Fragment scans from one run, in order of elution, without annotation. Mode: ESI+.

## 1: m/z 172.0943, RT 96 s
mz,intensity
172.0943,999
148.9771,613
130.9661,238
94.0322,187
89.9402,155
107.9504,127
125.9609,80
150.0137,71
84.9600,66
71.9297,60
90.9480,43
72.9377,42
92.0045,41
70.0655,39
56.9097,37

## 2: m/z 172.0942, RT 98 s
mz,intensity
172.0943,999
148.9770,643
130.9660,278
94.0325,179
89.9402,168
125.9610,130
107.9504,122
150.0143,111
71.9298,53
122.0182,52
133.0115,39
105.9347,37
55.0437,33

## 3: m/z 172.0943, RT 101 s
mz,intensity
172.0939,999
148.9769,599
130.9662,247
94.0322,214
89.9399,194
107.9503,146
125.9608,103
150.0140,96
71.9295,48
93.0597,38
155.0695,38

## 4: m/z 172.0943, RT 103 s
mz,intensity
172.0942,999
148.9769,786
130.9666,296
94.0322,284
89.9402,248
107.9506,146
125.9609,138
150.0135,129
84.9601,74
72.9376,68
97.0347,49
51.9524,49
91.9731,43
71.9296,42

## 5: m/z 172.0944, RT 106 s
mz,intensity
172.0943,999
148.9768,536
130.9664,237
89.9402,175
94.0322,171
107.9504,128
150.0139,106
125.9609,81
122.0192,76
55.0550,40
98.1044,38
71.9299,34
90.0750,32

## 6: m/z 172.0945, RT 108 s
mz,intensity
172.0941,999
148.9769,610
94.0323,208
130.9664,207
107.9506,150
89.9402,146
125.9607,87
150.0144,87
71.9295,47
146.9612,43
122.0188,41
84.9603,31
62.0793,29
54.0364,27

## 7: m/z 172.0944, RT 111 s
mz,intensity
172.0942,999
148.9769,727
130.9663,231
94.0323,166
107.9504,148
89.9403,129
150.0141,106
125.9609,95
122.0196,91
128.9506,47
129.8875,35

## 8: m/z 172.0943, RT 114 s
mz,intensity
172.0942,999
148.9770,633
130.9665,191
89.9403,167
94.0326,150
107.9504,103
125.9610,72
150.0143,71
84.9599,65
122.0190,58
71.9299,49
72.9377,44
103.0205,32
59.9045,28
73.9036,27
59.9334,27

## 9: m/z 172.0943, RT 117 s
mz,intensity
172.0941,999
148.9770,649
130.9663,326
89.9401,185
94.0323,173
107.9504,136
125.9607,128
150.0141,120
84.9600,59
71.9296,52
122.0190,50
102.0180,39
120.1396,37
55.9349,35
79.0216,34

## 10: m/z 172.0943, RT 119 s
mz,intensity
172.0942,999
148.9769,621
130.9663,231
94.0324,210
89.9400,160
125.9608,123
150.0145,119
107.9505,114
122.0194,62
72.9380,42
84.9598,37

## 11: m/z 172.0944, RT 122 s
mz,intensity
172.0942,999
148.9769,741
89.9403,299
130.9664,250
94.0323,182
125.9608,159
107.9507,152
150.0141,120
122.0190,104
84.9600,71
90.9478,58
128.9499,43
93.0518,41
92.0056,39

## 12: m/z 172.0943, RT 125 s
mz,intensity
172.0941,999
148.9768,804
130.9664,217
89.9402,195
94.0323,187
107.9505,173
150.0141,124
125.9608,116
122.0191,84
71.9299,67

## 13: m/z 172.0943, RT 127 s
mz,intensity
172.0941,999
148.9769,661
130.9664,270
89.9401,210
94.0325,176
107.9505,170
150.0139,154
122.0192,81
71.9297,57
72.9376,51
125.9608,36

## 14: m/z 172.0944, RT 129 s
mz,intensity
172.0943,999
148.9769,766
130.9664,272
89.9399,210
94.0323,205
125.9607,159
107.9504,153
150.0141,108
84.9602,55
122.0189,49
69.8893,34

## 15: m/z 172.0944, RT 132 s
mz,intensity
172.0942,999
148.9769,660
130.9666,225
89.9402,185
107.9503,160
94.0324,154
125.9606,86
150.0143,84
122.0190,64
84.9600,52
72.9378,42
71.9299,33
84.8988,28
89.9492,28
105.0429,27

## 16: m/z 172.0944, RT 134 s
mz,intensity
172.0939,999
148.9768,660
130.9663,186
94.0322,176
89.9401,163
107.9502,147
150.0139,145
125.9606,122
122.0190,78
159.8409,37
128.9499,29
84.9601,29

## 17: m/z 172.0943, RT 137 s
mz,intensity
172.0942,999
148.9770,758
130.9662,244
94.0323,242
89.9401,155
107.9504,154
150.0139,126
125.9608,105
71.9300,53
128.9507,45
68.9272,34
72.9379,33

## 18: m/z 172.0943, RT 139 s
mz,intensity
172.0940,999
148.9766,692
130.9662,238
89.9400,157
107.9503,144
94.0322,144
150.0135,132
125.9606,119
71.9296,71
122.0187,65
132.0039,38
166.9872,37
104.0291,34
93.9414,27

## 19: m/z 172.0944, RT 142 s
mz,intensity
172.0942,999
148.9770,677
130.9660,276
94.0323,206
89.9400,178
150.0142,177
163.0393,107
107.9504,101
125.9611,91
84.9600,58
146.9613,47
113.9640,44
70.0657,42
128.9503,41
94.0272,34

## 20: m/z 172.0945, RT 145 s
mz,intensity
172.0941,999
148.9768,642
130.9663,332
89.9400,229
94.0324,155
150.0138,153
107.9503,144
125.9608,126
122.0194,74
84.9602,54
132.0034,43
72.9375,41
65.0829,35
57.0706,30

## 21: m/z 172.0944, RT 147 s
mz,intensity
172.0942,999
148.9769,838
130.9663,278
150.0141,228
94.0324,223
107.9507,178
89.9401,159
125.9607,107
71.9297,57
128.9505,41
84.9599,38
122.0187,37
149.9790,33
63.0691,32
65.8862,27
50.9227,27
57.0706,26

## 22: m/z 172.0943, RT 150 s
mz,intensity
172.0941,999
148.9768,730
130.9662,252
150.0134,199
89.9401,197
94.0323,188
107.9503,148
122.0189,110
125.9608,107
92.0032,65
71.9295,41
84.9601,33
66.0293,29
102.9462,28

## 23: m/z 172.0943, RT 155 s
mz,intensity
172.0941,999
148.9769,544
94.0322,255
130.9661,243
89.9400,192
150.0138,142
107.9503,133
122.0192,96
125.9608,85
72.9377,58
128.9503,35
84.9602,30
59.0865,29
140.0644,28
65.0775,27

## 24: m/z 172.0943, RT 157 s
mz,intensity
172.0941,999
148.9768,645
89.9401,247
94.0321,219
107.9504,166
150.0141,161
130.9661,159
125.9614,73
128.9505,71
71.9295,63
122.0190,54
136.9840,39
66.0538,28

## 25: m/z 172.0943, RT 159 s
mz,intensity
172.0941,999
148.9768,659
130.9659,209
150.0141,200
94.0324,195
89.9400,164
125.9608,125
107.9502,110
122.0193,110
92.0111,107
105.9350,42
115.9451,35
166.0098,34
72.9378,33

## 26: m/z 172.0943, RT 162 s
mz,intensity
172.0940,999
148.9768,634
130.9661,236
89.9402,199
150.0136,170
94.0322,148
107.9504,132
125.9607,105
122.0187,92
84.9604,57
89.0861,43
109.0723,36
128.9502,35
62.0192,35

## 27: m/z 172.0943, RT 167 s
mz,intensity
172.0942,999
148.9770,628
130.9661,260
94.0323,209
150.0140,161
89.9401,125
125.9609,110
107.9502,106
122.0189,86
71.9298,52
89.0710,45
109.1369,30
112.9551,29
84.9601,29
72.0123,26

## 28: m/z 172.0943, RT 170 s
mz,intensity
172.0941,999
148.9770,628
150.0142,233
94.0323,229
130.9662,192
89.9403,173
107.9503,152
122.0194,138
125.9609,89
84.9598,66
71.9298,58

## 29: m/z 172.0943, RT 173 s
mz,intensity
172.0941,999
148.9770,584
130.9662,211
150.0142,204
94.0323,198
89.9402,185
107.9506,122
122.0189,101
125.9611,100
84.9603,49
128.9508,42
132.0036,36
83.9888,33
50.0015,30

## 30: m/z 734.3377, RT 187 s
mz,intensity
95.0128,999
523.1970,802
481.1848,539
463.1746,277
421.1615,156
734.3314,125
435.1779,122
361.1427,97
453.1871,85
347.1276,72
329.8716,71
223.9778,69
403.9439,67
217.0152,65
502.9592,65
143.1572,62
79.9429,57
97.9530,56

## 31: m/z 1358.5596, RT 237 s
mz,intensity
523.1967,999
481.1860,705
95.0131,500
671.2700,392
463.1755,207
688.2955,154
495.2027,151
421.1648,142
435.1801,100
453.1909,84
361.1425,83
345.1709,56
251.1069,54
524.1988,52
403.1549,51
375.1593,47
393.1699,42
319.1347,42
137.0232,41
267.1370,39
343.1541,39
345.1328,38
137.0601,37
482.1915,33
249.1275,30
331.1190,30
449.1606,29
327.1604,29
265.1221,26
295.1343,26
267.1017,24
439.1737,24
417.1686,24
672.2729,23
477.1896,23
239.1065,22

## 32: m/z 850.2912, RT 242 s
mz,intensity
124.0394,999
106.0289,755
850.2899,710
78.0343,136
279.1011,81
335.1272,78
275.1070,77
357.1123,55
321.1114,48
371.1284,44
95.0493,43
95.0133,43
331.1310,42
307.0972,40
96.0447,39
303.1006,39
261.0926,39
293.1163,34
135.0795,34
231.8588,33
564.0179,33
283.1339,32
177.0157,32
345.2133,30
81.0339,29
129.9340,28
85.0474,27

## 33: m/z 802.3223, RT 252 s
mz,intensity
95.0131,999
577.2067,184
251.1071,123
265.1229,89
479.1706,78
802.3247,76
307.1333,68
343.1548,50
785.3079,49
283.1335,49
261.1284,49
367.1560,46
289.1225,46
81.0341,42
253.0851,40
237.1274,39
559.1929,39
293.1169,38
665.2586,37
535.1956,36
223.1125,35
247.1122,28
339.1617,26
263.1061,25
335.1270,24
595.2158,23
95.0498,22
279.1379,21

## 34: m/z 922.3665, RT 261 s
mz,intensity
845.3204,999
729.2709,164
137.0595,151
373.1411,140
461.1609,119
419.1487,106
191.0701,103
383.1277,102
355.1320,97
121.0280,94
433.1628,91
479.1711,90
451.1729,84
337.1209,81
415.1518,80
331.1320,75
323.1038,73
71.0497,72
443.1454,71
827.3104,68
401.1362,68
161.0595,66
135.0800,65
313.1190,61
281.1144,59
549.2062,58
121.0646,57
359.1243,54
327.1371,52
291.1004,51
846.3209,51
149.0602,48
307.0962,47
133.0648,47
363.1599,45
341.1135,45

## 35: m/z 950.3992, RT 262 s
mz,intensity
950.3990,999
845.3179,285
461.1586,107
401.1365,77
433.1651,72
137.0594,69
890.7324,54
363.1618,53
461.3445,52
191.0695,51
581.5730,49
126.1483,48
83.1166,46
117.8994,43

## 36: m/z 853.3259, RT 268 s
mz,intensity
853.3257,999
733.2850,115
121.0649,103
215.0688,49
417.3446,48
335.7904,46
521.5228,46
149.0581,44

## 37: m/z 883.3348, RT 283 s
mz,intensity
883.3350,999
763.2859,140
647.2465,72
438.4424,67
770.1236,67
719.7383,52
134.9621,47
263.1026,47
113.0600,44
100.9697,43
354.8006,43

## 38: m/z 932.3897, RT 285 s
mz,intensity
932.3875,999
827.3155,190
92.0039,129
137.0595,115
433.1622,95
135.0432,88
401.1376,82
531.1971,77
355.1299,65
549.2107,62
289.1200,59
443.1458,58
415.1524,54
373.1404,53
121.0289,51
517.1821,51
383.1263,50
71.0492,50
102.0331,48
345.1463,48
359.1261,45
242.8967,45
303.0651,45
121.0648,43
397.1411,43
257.1642,42
237.8537,41

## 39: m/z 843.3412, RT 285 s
mz,intensity
323.1273,999
471.2000,989
295.1334,381
121.0645,341
355.1539,311
341.1387,297
439.1738,294
401.1623,277
499.1974,250
281.1171,238
555.2571,217
383.1484,210
369.1330,201
277.1217,196
95.0492,192
225.0903,157
305.1169,149
757.3032,149
253.1222,121
595.2217,118
213.0910,116
481.1876,111
365.1381,110
337.1414,109
93.0702,96
263.1068,92
243.1017,87
249.1280,82
267.1383,79
577.2092,76
149.0602,74
351.1212,72
271.0966,72
257.1166,71
285.1158,70
309.1476,65

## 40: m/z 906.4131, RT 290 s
mz,intensity
906.4059,999
323.1273,205
757.3024,138
355.1536,125
121.0649,111
295.1315,99
439.1747,82
569.4198,81
277.1236,79
471.2007,78
267.1354,77
249.1283,73
430.8380,73
515.6015,71
305.1161,67

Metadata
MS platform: LTQ Orbitrap
Preparation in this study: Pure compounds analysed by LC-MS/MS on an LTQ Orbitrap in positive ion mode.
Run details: method: LTQ Orbitrap, positive mode; material: pure plant-isolated natural compound; run type: standard
Study: MSMS-Chooser-[PF078-Stds-01]
